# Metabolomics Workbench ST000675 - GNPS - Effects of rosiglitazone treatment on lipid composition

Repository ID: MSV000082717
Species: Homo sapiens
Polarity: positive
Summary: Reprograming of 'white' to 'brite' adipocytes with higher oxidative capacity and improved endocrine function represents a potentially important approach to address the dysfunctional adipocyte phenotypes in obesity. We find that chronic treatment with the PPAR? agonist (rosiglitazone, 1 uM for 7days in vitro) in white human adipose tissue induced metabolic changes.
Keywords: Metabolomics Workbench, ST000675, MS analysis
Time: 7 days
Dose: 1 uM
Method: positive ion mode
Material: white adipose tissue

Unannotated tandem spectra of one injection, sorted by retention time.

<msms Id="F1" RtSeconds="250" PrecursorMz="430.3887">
<masses>59.0625 88.1135 98.0949 102.1308 109.1001 115.0729 116.1078 139.1094 156.1361 174.1482 297.2785 321.2781 325.3054 329.0096 347.2176 395.1991 395.3493 395.3593 412.3894 413.3071 413.3559 430.3888</masses>
<heights>1 1 1 1 1 1 1 1 6 14 14 1 2 1 1 1 1 1 1 1 2 100</heights>
</msms>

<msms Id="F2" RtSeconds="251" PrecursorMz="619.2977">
<masses>249.1577 559.1832 559.2650 563.2038 563.2272 589.2509 589.2884 619.2985</masses>
<heights>2 1 2 2 6 3 14 100</heights>
</msms>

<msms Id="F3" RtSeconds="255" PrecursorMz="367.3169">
<masses>88.1135 89.1140 121.1041 125.0989 219.0069 222.9062 227.1909 263.0263 265.1732 266.1186 266.1460 279.0970 280.0980 280.1958 284.1628 307.0163 307.0497 307.0691 335.3065 349.2912 350.1635 367.3166</masses>
<heights>8 2 2 1 1 1 3 3 2 2 3 6 12 2 4 4 1 2 4 4 2 100</heights>
</msms>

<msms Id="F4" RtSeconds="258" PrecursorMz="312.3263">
<masses>74.0980 88.1141 109.0660 133.0984 137.0588 167.1468 183.0991 193.1565 211.0637 221.1226 241.1926 253.1281 259.2060 270.1795 277.1843 277.2161 294.2055 295.1027 295.1844 295.2267 295.2579 312.3263</masses>
<heights>2 2 2 1 4 4 4 1 1 1 2 2 3 3 2 15 2 2 6 44 2 100</heights>
</msms>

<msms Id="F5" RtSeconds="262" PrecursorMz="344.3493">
<masses>88.1125 98.9861 133.0857 151.0562 152.0644 153.0672 168.0554 174.9935 215.0226 221.1396 228.0872 229.1017 233.0349 251.0010 251.0473 283.1761 299.1930 327.0078 327.0775 327.1969 327.2162 344.3498</masses>
<heights>2 6 1 1 2 2 1 7 3 1 1 2 2 9 5 1 1 19 62 2 3 100</heights>
</msms>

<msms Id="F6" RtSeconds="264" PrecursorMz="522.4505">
<masses>59.0628 88.1140 132.1404 151.0778 165.0893 165.0962 171.0298 289.2217 338.3531 360.3234 427.3744 445.3645 445.3889 446.3746 487.3534 487.3781 487.3894 522.4515</masses>
<heights>5 70 30 7 9 8 2 8 11 3 3 75 27 21 10 33 45 100</heights>
</msms>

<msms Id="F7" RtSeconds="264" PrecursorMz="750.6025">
<masses>184.0737 301.1421 413.2671 715.4775</masses>
<heights>3 1 100 2</heights>
</msms>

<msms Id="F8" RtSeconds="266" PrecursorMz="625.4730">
<masses>59.0641 119.0885 131.0847 399.2462 451.3717 467.2476 477.2518 519.3563 543.3671 547.3968 552.2302 563.2681 565.1891 565.2546 565.3083 565.3670 569.1949 607.4146 608.2135 608.2950 625.4714</masses>
<heights>19 8 2 6 5 5 3 8 23 7 5 3 3 5 2 9 7 22 5 34 100</heights>
</msms>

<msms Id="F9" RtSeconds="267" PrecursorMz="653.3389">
<masses>83.0501 117.0049 181.0216 241.0579 245.0953 316.1887 353.1924 361.0813 383.1915 391.0975 401.2114 413.2733 447.1686 591.2336 636.3243 653.3359</masses>
<heights>1 2 3 3 4 1 4 3 4 6 6 1 17 3 2 100</heights>
</msms>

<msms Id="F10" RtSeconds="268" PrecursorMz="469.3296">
<masses>137.0977 203.0296 436.3276 469.3340</masses>
<heights>2 13 9 100</heights>
</msms>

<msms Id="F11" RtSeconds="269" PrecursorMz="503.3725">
<masses>137.0581 163.1473 503.3673</masses>
<heights>9 25 100</heights>
</msms>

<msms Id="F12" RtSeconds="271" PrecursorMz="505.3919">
<masses>137.0612 151.0759 177.0840 189.1283 207.1341 221.1552 235.1331 277.1689 277.2110 305.2103 305.2522 335.1778 399.3645 403.3380 403.3637 417.1649 417.3776 427.3674 445.3568 445.3759 464.3255 505.3901</masses>
<heights>6 4 3 3 11 3 5 3 3 3 4 10 4 3 6 8 13 4 7 12 8 100</heights>
</msms>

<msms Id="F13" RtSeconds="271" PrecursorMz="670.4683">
<masses>239.2293 385.2962 413.2646 460.9437 477.4012 487.3329 505.3671 507.3902 597.2167 610.3629 624.3250 625.3213 625.3721 625.4127 628.3280 629.3357 635.4841 653.2685 653.2891 670.4677</masses>
<heights>2 12 4 4 2 2 12 9 13 8 17 39 3 10 13 4 10 12 13 100</heights>
</msms>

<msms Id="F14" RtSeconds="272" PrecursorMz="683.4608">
<masses>224.0576 279.1163 280.1169 281.1219 336.1794 337.1849 454.1241 455.1286 509.1815 510.1883 511.1936 565.2543 566.2496 567.2548 621.3082 622.3151 623.3183 624.4282 683.4619</masses>
<heights>1 2 2 1 3 2 2 2 2 11 17 1 8 15 4 18 100 1 1</heights>
</msms>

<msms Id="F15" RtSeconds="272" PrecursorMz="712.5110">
<masses>88.1129 89.1159 89.1247 365.2332 565.2611 621.2897 621.3192 622.3043 643.2935 644.2919 644.3044 668.3198 676.3103 694.3508 694.4005 712.5049</masses>
<heights>51 31 6 38 5 5 68 18 59 29 5 26 21 53 23 100</heights>
</msms>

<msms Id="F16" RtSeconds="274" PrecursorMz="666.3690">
<masses>223.0504 271.2048 279.1137 335.1770 433.1520 453.1205 509.1817 565.2458 621.3089 666.3664</masses>
<heights>2 1 2 2 3 2 12 9 99 100</heights>
</msms>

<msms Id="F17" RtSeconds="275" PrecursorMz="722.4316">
<masses>101.1086 102.1287 223.0501 279.1133 335.1748 433.1507 453.1215 509.1820 565.2464 621.3071 722.4240</masses>
<heights>1 19 1 1 1 1 2 6 4 73 100</heights>
</msms>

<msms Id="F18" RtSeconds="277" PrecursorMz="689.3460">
<masses>69.0469 621.3118 628.3060 629.3048 629.3280 689.3475</masses>
<heights>10 5 2 1 10 100</heights>
</msms>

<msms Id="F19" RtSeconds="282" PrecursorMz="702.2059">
<masses>184.0734 207.0332 223.0607 265.0057 266.9994 281.0510 297.0766 297.0997 315.0899 341.0196 355.0703 369.2326 371.1029 415.0367 429.0915 445.1226 639.9323 643.2937 644.2946 667.1895 693.0065 702.2151</masses>
<heights>18 5 10 4 15 17 3 5 3 26 52 5 42 2 37 37 5 37 53 7 2 100</heights>
</msms>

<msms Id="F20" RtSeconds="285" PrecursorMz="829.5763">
<masses>184.0748 192.1426 208.1324 208.1778 209.0797 209.1130 209.1633 309.2803 468.3753 485.3617 510.3566 643.2905 644.2784 644.3106 676.4653 725.4600 793.3842 811.5707 829.5850</masses>
<heights>2 1 9 1 15 1 9 4 1 3 1 38 2 4 4 1 3 8 100</heights>
</msms>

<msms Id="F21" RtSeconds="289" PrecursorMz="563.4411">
<masses>59.0626 100.1148 101.1086 149.0217 173.0779 480.2549 487.3671 563.4409</masses>
<heights>13 8 1 3 2 4 1 100</heights>
</msms>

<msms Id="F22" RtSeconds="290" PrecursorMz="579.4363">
<masses>59.0641 74.0988 117.0713 117.1008 133.0636 165.0949 203.1023 203.1421 205.1248 239.2356 372.3291 427.3590 428.3630 443.3563 445.3670 487.3811 492.3793 503.3738 534.3687 545.4326 546.4246 546.4493</masses>
<heights>10 2 17 3 3 9 3 4 3 5 100 38 33 4 23 57 6 24 3 2 19 5</heights>
</msms>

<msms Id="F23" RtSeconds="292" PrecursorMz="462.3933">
<masses>123.0761 137.0574 153.0538 165.0881 167.0773 179.0693 203.1076 245.1532 312.9933 319.2177 341.0123 389.3380 409.3477 416.3896 417.3372 420.3504 427.3632 429.0954 444.3825 445.1252 445.3659 462.3900</masses>
<heights>4 3 16 13 10 5 2 1 4 3 10 2 5 3 54 29 14 2 100 8 39 59</heights>
</msms>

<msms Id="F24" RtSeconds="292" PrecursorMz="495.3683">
<masses>71.0873 125.0612 153.0550 153.0600 217.0709 381.3318 381.3540 413.2659 419.3569 455.3493 478.3535 495.3688</masses>
<heights>2 4 20 3 2 25 8 30 100 11 6 91</heights>
</msms>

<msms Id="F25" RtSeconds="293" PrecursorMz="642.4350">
<masses>105.0725 119.0757 279.1129 313.2776 351.2498 467.3746 505.3517 507.4034 507.4158 513.1950 519.3507 569.2592 569.2695 589.4908 607.4738 607.5156 625.2845 625.3293 625.3821 625.4109 625.4463 642.4429</masses>
<heights>15 10 6 20 16 29 5 36 13 8 5 12 6 28 9 29 3 78 12 100 6 74</heights>
</msms>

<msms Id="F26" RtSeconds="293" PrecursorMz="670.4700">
<masses>88.1109 227.1256 385.2908 519.3780 608.2863 608.3142 610.3471 653.3974 653.4479 653.4858 670.4653</masses>
<heights>3 9 34 33 29 14 22 60 22 30 100</heights>
</msms>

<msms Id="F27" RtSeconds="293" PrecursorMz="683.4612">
<masses>59.0598 280.1325 409.2670 410.2430 410.2659 468.3752 485.3522 494.3963 509.1652 510.1877 511.1763 566.2504 567.2388 567.2624 567.2727 621.2764 621.3010 622.3079 622.3252 623.3182 623.3559 666.4955</masses>
<heights>3 4 13 5 38 17 9 20 19 12 5 6 12 8 6 10 2 8 11 100 4 8</heights>
</msms>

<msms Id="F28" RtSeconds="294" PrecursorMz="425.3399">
<masses>119.0835 137.0566 165.0897 425.3380</masses>
<heights>2 3 10 100</heights>
</msms>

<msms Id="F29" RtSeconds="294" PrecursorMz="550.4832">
<masses>88.0806 88.1154 207.1250 403.3570 445.3688 487.3769 487.3982 494.2727 505.3955 550.4874</masses>
<heights>6 88 3 9 19 44 15 20 10 100</heights>
</msms>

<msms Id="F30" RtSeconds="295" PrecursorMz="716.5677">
<masses>184.0707 243.1342 383.2449 467.3622 467.3798 467.3885 485.3563 654.3420 681.5396</masses>
<heights>7 15 100 55 8 5 5 6 13</heights>
</msms>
